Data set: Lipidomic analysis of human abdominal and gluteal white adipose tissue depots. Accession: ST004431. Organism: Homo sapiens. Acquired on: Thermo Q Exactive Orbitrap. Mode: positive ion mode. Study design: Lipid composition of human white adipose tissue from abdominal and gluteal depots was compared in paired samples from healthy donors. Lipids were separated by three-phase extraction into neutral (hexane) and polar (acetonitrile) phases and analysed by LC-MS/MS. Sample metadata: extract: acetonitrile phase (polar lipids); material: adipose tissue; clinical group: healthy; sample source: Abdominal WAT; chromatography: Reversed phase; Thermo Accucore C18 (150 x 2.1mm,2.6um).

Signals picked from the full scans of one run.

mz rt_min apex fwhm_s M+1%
486.2663 1.16 8.4e6 8 31
325.1398 1.16 6.3e6 11 -
446.2545 1.16 5.5e6 8 -
373.2722 1.16 3.3e6 11 -
567.3648 1.16 2.7e6 11 -
745.5367 1.16 1.5e6 11 -
728.5164 1.16 1.2e6 13 45
772.5428 1.16 1.1e6 13 32
474.2856 1.16 9.7e5 8 -
312.1597 1.21 2.0e6 8 -
684.4904 1.21 1.7e6 13 37
269.2116 1.21 8.8e5 27 18
351.2589 1.21 8.5e5 8 -
314.2694 1.21 6.7e5 24 22
425.3170 1.25 1.9e8 11 30
387.1937 1.25 2.9e7 8 21
272.2589 1.25 5.6e6 13 17
404.2204 1.25 4.3e6 8 -
640.4640 1.25 1.9e6 19 43
395.2911 1.25 1.1e6 16 -
331.1311 1.25 7.8e5 8 -
290.2694 1.29 4.9e7 13 18
432.2515 1.29 1.9e7 11 23
409.1758 1.29 6.5e6 11 21
552.4117 1.29 2.1e6 16 27
596.4377 1.29 2.0e6 19 41
458.2481 1.29 1.4e6 11 -
425.1504 1.29 1.2e6 11 -
307.2483 1.29 8.8e5 11 -
343.2959 1.29 8.4e5 16 25
421.2707 1.34 4.3e6 8 -
392.3530 1.34 2.8e6 11 26
426.2259 1.34 2.5e6 8 -
449.3020 1.34 2.3e6 8 -
442.2000 1.34 2.2e6 8 -
508.3857 1.34 1.7e6 16 29
304.3005 1.38 3.5e6 13 22
420.3331 1.38 8.5e5 16 26
327.0787 1.38 8.3e5 11 -
253.1804 1.38 6.6e5 11 -
